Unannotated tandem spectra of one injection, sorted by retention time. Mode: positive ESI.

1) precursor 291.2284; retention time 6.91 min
171.0144:999
155.0198:356
172.0153:191
173.0082:76
153.0058:70
121.0167:64
156.0207:61
291.2297:60
137.0086:57
157.0016:41

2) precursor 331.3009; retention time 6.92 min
171.0145:999
155.0188:276
172.0149:146
223.1159:91
153.0054:83
173.0107:83
239.1126:76
121.0162:69
137.0078:59
156.0187:48

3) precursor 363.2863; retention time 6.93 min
363.2871:999
361.2735:202
164.0414:155
361.2255:116
247.0112:113
119.0843:107
165.0500:105
327.2615:95
287.1642:71
149.1379:65

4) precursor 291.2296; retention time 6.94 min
171.0143:999
155.0190:289
172.0146:189
173.0140:180
157.0006:122
137.0098:74
156.0193:63
153.0065:58
169.0406:34
157.9984:32

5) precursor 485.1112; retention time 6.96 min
485.1075:999
225.0424:271
227.0542:235
233.1211:217
228.1880:170
147.1148:168
97.0467:161
236.1390:157
261.1046:157
444.2784:157

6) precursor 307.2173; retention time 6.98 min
171.0141:999
155.0181:404
149.0250:269
137.0103:171
159.0900:122
173.0130:100
305.2598:79
305.2350:74
239.1076:71
305.1537:67

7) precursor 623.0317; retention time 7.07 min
540.0060:999
623.0321:912
477.9903:413
558.0162:328
475.9926:258
393.9695:234
455.9875:180
413.9772:160
415.9727:132
541.0095:126

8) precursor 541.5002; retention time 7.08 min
497.2798:999
541.5023:808
498.2814:533
441.2154:236
289.2176:200
499.2904:170
442.2219:130
117.0749:99
313.2947:81
331.2975:53

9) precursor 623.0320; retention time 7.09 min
540.0058:999
623.0320:844
477.9889:385
558.0161:335
475.9931:252
393.9707:250
455.9869:209
413.9769:148
415.9719:147
331.9538:131

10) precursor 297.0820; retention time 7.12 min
283.0311:999
225.0428:514
266.9965:483
256.2617:372
284.0324:296
265.0203:189
285.0219:187
281.0493:186
268.0013:142
268.9995:99

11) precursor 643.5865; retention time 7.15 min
171.0142:999
391.3051:236
155.0191:218
172.0139:112
392.3095:74
153.0023:66
643.5894:50
173.0114:47
137.0095:44
156.9995:37

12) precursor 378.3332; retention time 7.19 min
378.3340:999
157.0987:109
129.0499:97
368.3589:83
102.0926:82
376.2913:80
311.2843:69
126.0903:61
303.2227:60
131.0363:49

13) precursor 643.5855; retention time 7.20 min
171.0152:999
391.3052:261
155.0211:250
172.0166:130
392.3094:86
173.0128:79
153.0061:62
643.5854:58
137.0100:54
189.0239:33

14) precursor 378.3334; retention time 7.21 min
378.3330:999
129.0468:96
215.1049:61
183.1203:58
202.1065:53
332.2923:44
296.2402:42
317.2307:40
157.0831:39
197.1389:37

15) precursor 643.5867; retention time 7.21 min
171.0144:999
155.0191:222
391.3051:220
172.0143:108
392.3056:99
137.0100:68
643.5861:61
153.0058:61
173.0115:57
121.0136:46

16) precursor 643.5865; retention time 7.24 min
171.0148:999
391.3050:291
155.0199:227
172.0157:129
643.5846:73
392.3062:64
173.0119:52
153.0031:41
407.3026:37
137.0105:33

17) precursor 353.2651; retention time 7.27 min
117.0743:999
353.2661:419
131.0896:344
135.0845:216
313.2904:179
147.0827:170
118.0774:163
99.0648:139
113.0799:121
145.1035:101

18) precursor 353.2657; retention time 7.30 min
117.0741:999
131.0891:446
99.0638:327
313.2912:278
353.2636:220
147.0855:217
331.3020:186
113.0777:149
135.0849:131
97.0496:118

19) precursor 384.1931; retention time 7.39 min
382.2447:999
282.2814:840
285.1800:777
157.0285:769
143.0159:753
200.1353:753
382.3342:714
137.0943:690
213.0556:666
291.2384:634

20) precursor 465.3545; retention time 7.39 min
465.3540:999
171.1378:112
225.0426:65
353.2270:57
299.0663:34
463.3404:25
223.0639:24
463.3841:20
123.0799:18
269.2471:17

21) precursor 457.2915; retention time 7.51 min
457.2922:999
171.0120:455
315.1537:186
455.2750:174
455.3394:168
155.0208:117
189.0160:115
174.0248:100
283.1757:84
135.1133:72

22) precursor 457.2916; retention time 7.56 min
457.2909:999
455.2739:426
171.0130:349
455.3330:280
315.1497:185
189.0253:176
183.1364:156
331.1501:151
155.0195:106
158.1099:103

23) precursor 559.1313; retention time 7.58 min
559.1299:999
225.0574:118
300.0635:116
227.0404:112
557.4231:94
557.4011:88
302.0579:63
147.1205:60
224.0689:50
288.0012:50

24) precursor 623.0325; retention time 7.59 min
623.0316:999
540.0062:959
477.9896:377
558.0165:328
475.9926:252
393.9690:208
171.0147:206
455.9858:175
413.9753:148
415.9723:145

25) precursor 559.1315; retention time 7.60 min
559.1329:999
357.0682:76
225.0402:66
557.3964:65
227.0339:61
301.0600:47
373.0919:44
223.0640:43
224.0675:42
282.2216:42

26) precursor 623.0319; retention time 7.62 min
540.0056:999
623.0324:951
477.9895:395
558.0166:329
393.9702:246
171.0144:217
475.9928:201
455.9869:183
415.9723:137
413.9749:113

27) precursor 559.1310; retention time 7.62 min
559.1292:999
357.0671:56
301.0610:43
358.0601:40
299.0634:38
557.4147:36
302.0527:34
225.0649:33
225.0436:32
227.0431:32

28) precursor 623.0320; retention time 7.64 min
540.0053:999
623.0319:920
477.9890:366
558.0175:343
171.0144:226
475.9930:225
393.9703:220
455.9860:187
413.9762:138
331.9523:128

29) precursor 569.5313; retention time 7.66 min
569.5321:999
317.2501:152
313.2911:68
131.0891:50
331.3015:45
117.0370:41
117.0740:37
318.2527:34
135.0819:25
551.5198:24

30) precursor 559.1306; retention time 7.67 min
559.1306:999
301.0609:84
357.0689:78
225.0449:75
223.0611:56
224.0660:53
227.0440:46
287.0096:45
300.0610:41
226.0422:39

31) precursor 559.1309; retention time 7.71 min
559.1302:999
301.0594:62
357.0665:53
227.0409:49
225.0466:46
299.0616:34
223.0631:34
287.0085:34
285.0113:25
226.0451:25

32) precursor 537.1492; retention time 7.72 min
225.0431:999
285.0087:993
355.0688:965
299.0612:910
223.0639:738
303.0209:384
300.0600:306
356.0713:274
286.0078:245
357.0652:212

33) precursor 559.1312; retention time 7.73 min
559.1321:999
301.0617:72
226.0476:69
225.0438:65
302.0578:58
357.0655:54
227.0408:53
287.0074:38
299.0627:36
285.0046:30

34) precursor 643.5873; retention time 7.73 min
171.0143:999
391.3037:309
155.0190:214
172.0144:113
392.3078:97
173.0110:60
137.0096:59
643.5877:53
153.0035:40
393.3009:37

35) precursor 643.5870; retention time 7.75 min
171.0146:999
155.0199:280
391.3049:230
172.0154:146
392.3079:82
173.0115:55
153.0038:52
137.0085:49
121.0152:42
643.5860:41

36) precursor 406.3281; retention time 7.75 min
360.3225:999
165.0192:599
406.3288:343
361.3264:150
211.0423:99
171.0160:65
195.0598:56
166.0217:53
239.1562:41
279.1085:37

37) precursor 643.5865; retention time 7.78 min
171.0145:999
391.3049:265
155.0195:252
172.0153:98
392.3083:82
173.0109:61
153.0043:46
137.0101:45
643.5862:44
121.0147:41

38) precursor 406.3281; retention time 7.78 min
360.3215:999
406.3261:322
361.3282:236
171.0172:71
107.0897:59
404.3172:58
155.0185:41
403.3201:37
366.4099:37
211.0473:34

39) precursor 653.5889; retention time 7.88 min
117.0375:999
135.0478:315
118.0382:118
651.4083:68
597.5566:67
99.0267:65
109.1017:65
653.5833:57
313.2914:54
369.3155:51

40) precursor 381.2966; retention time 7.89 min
381.2968:999
161.0956:123
209.0448:95
109.1015:91
157.1002:81
363.2309:72
160.1161:70
218.0795:66
223.1701:64
98.1012:62

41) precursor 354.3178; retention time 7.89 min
117.0743:999
131.0890:502
99.0641:304
313.2919:255
147.0829:188
145.1049:186
113.0798:169
331.3028:143
115.0582:125
135.0844:119

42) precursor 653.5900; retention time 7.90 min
117.0369:999
651.4080:547
135.0475:363
171.0126:278
259.1668:179
117.0732:150
505.3536:130
109.1029:112
211.0820:96
111.1150:96

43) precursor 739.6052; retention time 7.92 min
381.2964:999
382.2999:276
385.2345:216
736.4182:42
375.3263:35
383.3027:32
379.2714:29
599.5070:26
409.2712:24

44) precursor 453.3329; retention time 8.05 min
453.3316:999
435.3143:117
187.0388:71
179.1026:55
377.3239:53
251.1852:50
437.3268:44
251.1353:40
171.1188:39
233.1568:36

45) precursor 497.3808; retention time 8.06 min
171.0155:999
453.3351:384
155.0169:286
497.3757:212
454.3288:137
240.2318:128
140.0680:125
173.0151:118
153.0035:111
172.0135:100

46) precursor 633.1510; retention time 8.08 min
633.1499:999
631.4761:264
631.4067:100
357.0673:67
631.3558:62
301.0530:56
360.0268:55
285.0035:52
300.0563:50
287.0003:48

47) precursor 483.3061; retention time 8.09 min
483.3054:999
195.1363:375
189.0190:282
343.1507:279
301.1056:200
344.1550:152
171.0045:130
137.1346:121
153.0924:108
481.3589:107

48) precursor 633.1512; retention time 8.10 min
633.1500:999
631.4741:140
356.0667:129
357.0639:82
225.0635:75
301.0586:57
227.0451:46
223.0649:43
355.0649:41
631.3555:35

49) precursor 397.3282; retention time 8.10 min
397.3261:999
133.1041:118
171.1164:103
175.0132:93
201.1711:90
379.3327:90
157.0997:81
223.1447:78
287.1306:77
107.0851:75

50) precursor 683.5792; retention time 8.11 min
353.2817:999
680.4435:143
354.2892:138
171.0147:116
681.4435:82
354.2527:53
197.0771:40
299.0684:33
679.4585:30
247.0620:29

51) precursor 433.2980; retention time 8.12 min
247.0132:999
232.9954:698
229.0034:615
213.0061:595
197.0105:497
231.0155:340
217.0004:222
267.0899:220
194.9969:198
248.0092:165

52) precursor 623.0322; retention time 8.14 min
540.0061:999
623.0321:964
477.9894:412
558.0158:353
393.9707:228
475.9936:227
455.9886:201
171.0143:194
415.9717:159
413.9751:131

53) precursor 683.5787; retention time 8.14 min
353.2847:999
354.2853:232
355.2849:90
391.3031:59
643.5865:50
171.0139:49
299.0631:36
681.4762:33
680.4493:32
155.0200:29

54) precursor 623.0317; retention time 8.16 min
540.0052:999
623.0308:917
477.9893:399
558.0159:355
393.9696:232
475.9933:227
171.0146:207
455.9872:205
415.9722:145
413.9762:121

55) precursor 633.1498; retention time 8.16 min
633.1500:999
357.0659:82
301.0612:51
223.0633:49
285.0146:47
225.0482:44
355.0708:42
358.0643:41
287.0062:40
361.0230:40

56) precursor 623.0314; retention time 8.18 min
540.0054:999
623.0317:991
477.9886:423
558.0158:342
393.9696:235
475.9930:220
171.0149:190
455.9865:182
413.9765:146
415.9706:140

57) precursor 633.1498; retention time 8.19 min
633.1506:999
357.0677:79
225.0459:46
299.0639:46
301.0604:44
358.0651:40
356.0692:40
300.0611:39
223.0626:38
355.0687:37

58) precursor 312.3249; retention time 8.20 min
312.3242:999
310.3115:156
131.0872:110
117.0743:85
137.1382:61
108.1090:59
95.0886:57
133.1008:52
223.0883:50
270.3101:49

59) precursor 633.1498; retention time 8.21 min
633.1496:999
357.0678:87
223.0636:49
299.0615:47
356.0698:47
355.0684:46
301.0599:40
358.0668:34
287.0077:33
300.0625:32

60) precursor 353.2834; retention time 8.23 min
117.0745:999
131.0890:296
99.0645:295
107.0533:221
115.0583:165
135.0833:159
313.2885:150
118.0762:132
97.0451:119
149.1021:104

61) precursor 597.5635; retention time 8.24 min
597.5656:999
594.6856:375
345.2774:159
593.6784:144
117.0390:129
595.6859:114
299.0588:99
239.0953:92
595.4438:81
285.0081:80

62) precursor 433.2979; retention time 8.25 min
247.0106:999
232.9970:740
213.0066:688
229.0017:488
197.0112:447
214.9857:363
198.9937:293
231.0170:269
217.0014:258
251.0464:243

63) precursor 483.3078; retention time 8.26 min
256.2617:999
255.2277:883
228.2337:801
283.2610:656
483.3055:530
189.0146:487
329.1714:369
284.2574:250
227.2037:244
274.2728:200

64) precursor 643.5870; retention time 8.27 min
171.0145:999
155.0201:226
391.3043:216
172.0163:84
392.3064:76
643.5863:62
173.0125:60
137.0100:54
153.0028:52
157.0007:32

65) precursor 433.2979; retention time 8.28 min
247.0116:999
229.0009:838
232.9960:714
197.0123:656
213.0069:651
231.0162:390
198.9910:357
214.9844:320
248.0146:265
217.0026:265

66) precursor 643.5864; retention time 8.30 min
171.0139:999
391.3047:278
155.0197:237
392.3098:96
172.0145:94
643.5901:69
173.0107:65
153.0037:44
137.0086:39
121.0156:38

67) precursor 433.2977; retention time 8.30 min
247.0111:999
232.9966:970
229.0000:830
213.0070:769
197.0123:739
231.0168:364
216.9982:357
198.9917:352
214.9882:310
248.9930:219

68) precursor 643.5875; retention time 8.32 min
171.0143:999
155.0200:270
391.3045:243
172.0148:142
173.0129:79
392.3047:78
153.0040:71
643.5845:63
137.0082:43
121.0142:43

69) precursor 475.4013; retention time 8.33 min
171.0145:999
155.0195:245
196.0550:215
475.4022:179
417.3639:178
251.0459:156
239.1137:115
172.0148:104
232.9963:97
179.0329:79

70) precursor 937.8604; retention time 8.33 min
937.8648:999
247.0115:595
197.0125:434
435.2761:393
213.0062:380
229.0022:380
232.9971:358
231.0166:346
248.0137:226
217.0024:161

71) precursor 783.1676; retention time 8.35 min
783.1700:999
184.0740:257
781.1955:61
223.0652:55
780.5274:46
357.0720:45
355.0742:44
359.0273:41
300.0578:36
301.0568:36

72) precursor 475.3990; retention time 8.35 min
171.0141:999
155.0207:321
251.0466:269
473.4018:191
239.1131:166
363.1784:127
172.0148:123
223.1174:123
307.1159:108
247.0092:96

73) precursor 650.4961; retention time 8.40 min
650.4965:999
462.3530:974
648.7363:471
463.3547:467
381.2610:350
292.2235:340
312.3255:158
648.4750:150
261.1082:148
647.7263:113

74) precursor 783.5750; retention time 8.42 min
393.2961:999
413.2641:604
394.2986:210
414.2690:184
184.0741:75
301.1381:72
395.3015:30
415.2695:28
781.1885:26

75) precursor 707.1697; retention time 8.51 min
707.1714:999
357.0682:114
299.0620:87
355.0668:83
356.0751:70
300.0639:69
124.0882:65
285.0104:64
301.0546:63
225.0407:59

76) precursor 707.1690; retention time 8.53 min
707.1690:999
355.0692:84
361.0249:83
301.0615:80
285.0074:67
357.0629:66
300.0602:65
223.0631:61
225.0505:56
356.0729:54

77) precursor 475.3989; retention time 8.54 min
171.0148:999
155.0211:356
223.1182:158
291.1140:112
347.1747:101
235.0590:94
251.0476:83
391.3101:82
363.1833:79
239.1117:73

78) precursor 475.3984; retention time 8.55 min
171.0133:999
172.0138:236
155.0176:183
223.1190:137
233.0000:87
251.0458:86
307.1106:85
156.9995:70
239.1165:68
137.0089:57

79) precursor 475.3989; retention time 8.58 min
171.0145:999
155.0182:344
172.0126:132
239.1146:115
223.1151:100
363.1714:69
391.3081:62
153.0070:59
307.1096:52
251.0531:48

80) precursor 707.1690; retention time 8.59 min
707.1695:999
357.0647:110
299.0599:83
223.0640:81
361.0251:71
359.0274:69
355.0690:68
356.0697:67
300.0633:57
301.0604:55

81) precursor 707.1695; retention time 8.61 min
707.1685:999
357.0668:107
355.0697:74
299.0618:70
361.0275:66
223.0631:64
356.0696:61
300.0608:54
285.0099:54
359.0269:51

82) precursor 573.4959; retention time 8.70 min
573.4962:999
571.4523:170
570.4243:38
570.5834:36
117.0869:34
187.1108:30
233.1546:30
315.1608:30
515.4456:29
157.1028:24

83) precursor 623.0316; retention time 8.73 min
540.0050:999
623.0317:945
477.9890:431
558.0153:365
475.9942:246
393.9703:246
455.9870:218
415.9722:147
413.9759:139
331.9529:129

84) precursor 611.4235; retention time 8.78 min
611.4243:999
608.6710:990
609.6694:358
609.3441:249
173.1538:151
355.0604:122
296.3358:121
371.2397:107
607.6329:106
608.4493:97

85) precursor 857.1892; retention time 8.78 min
857.1889:999
441.2967:691
442.3012:137
223.0630:130
355.0706:125
356.0696:115
299.0600:106
357.0689:90
300.0629:67
855.2007:54

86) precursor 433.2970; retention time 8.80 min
247.0112:999
232.9964:710
229.0024:702
213.0065:649
197.0111:613
231.0170:423
217.0021:294
198.9897:279
214.9854:258
267.0917:215

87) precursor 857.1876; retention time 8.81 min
441.2957:999
857.1852:589
855.2010:214
442.2982:167
299.0629:105
357.0601:91
356.0624:76
223.0642:68
301.0608:59
787.4947:51

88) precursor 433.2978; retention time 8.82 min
247.0120:999
229.0010:741
232.9965:702
213.0067:622
197.0115:393
149.0234:332
217.0006:321
198.9908:317
231.0141:283
214.9867:281

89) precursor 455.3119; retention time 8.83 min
171.0149:999
187.0360:489
155.0203:340
455.3105:332
188.0405:133
121.0132:85
170.1521:84
157.0008:83
239.1170:70
223.1244:59

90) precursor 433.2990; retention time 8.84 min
247.0116:999
229.0022:688
213.0064:642
232.9960:555
197.0129:487
149.0227:487
231.0180:298
216.9992:216
214.9853:204
198.9921:193

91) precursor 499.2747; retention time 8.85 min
499.2743:999
171.0147:193
155.0177:59
300.3227:40
497.3787:37
173.0137:34
172.0148:30
301.3271:23
239.1137:23
153.0019:14

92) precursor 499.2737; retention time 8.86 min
499.2735:999
171.0137:120
155.0190:29
497.3811:25
300.3218:14
173.0112:11
223.1159:11
153.0055:10
172.0166:9
301.3293:8

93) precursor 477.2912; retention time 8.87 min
253.0423:999
309.1045:494
365.1664:202
254.0456:123
147.1175:92
271.0534:90
310.1074:77
366.1702:43
327.1139:42
177.0121:25

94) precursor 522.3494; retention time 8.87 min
253.0431:999
310.1102:861
309.1033:741
254.0423:690
366.1714:540
365.1674:345
255.0479:232
311.1076:171
367.1721:125
299.0629:112

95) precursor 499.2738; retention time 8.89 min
499.2729:999
171.0146:285
155.0204:126
300.3241:72
172.0174:60
137.0086:36
139.0261:30
189.0253:28
173.0129:27
391.3025:26

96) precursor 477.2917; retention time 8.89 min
253.0421:999
309.1056:440
171.0135:230
365.1652:174
254.0443:121
147.1175:103
271.0533:83
310.1069:70
155.0197:57
172.0143:56

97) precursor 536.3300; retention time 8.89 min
309.1041:999
365.1662:970
253.0417:843
310.1074:194
284.3292:178
366.1674:160
499.2726:144
271.0536:107
282.2798:106
254.0464:93

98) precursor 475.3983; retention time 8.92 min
171.0144:999
253.0419:720
309.1041:355
172.0143:241
155.0198:150
223.1202:147
173.0098:141
365.1652:133
239.1141:132
307.1067:105

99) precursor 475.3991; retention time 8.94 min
171.0142:999
155.0220:305
253.0404:263
172.0144:179
239.1152:164
309.1101:93
223.1145:86
307.1068:70
137.0096:68
167.0722:67

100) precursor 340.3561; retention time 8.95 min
340.3550:999
198.1831:52
338.2931:52
128.1101:51
256.2598:50
338.3472:46
105.0738:45
226.2167:44
130.1188:42
112.1263:41

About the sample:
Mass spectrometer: maXis
Method: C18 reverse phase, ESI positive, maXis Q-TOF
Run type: blank
Dataset: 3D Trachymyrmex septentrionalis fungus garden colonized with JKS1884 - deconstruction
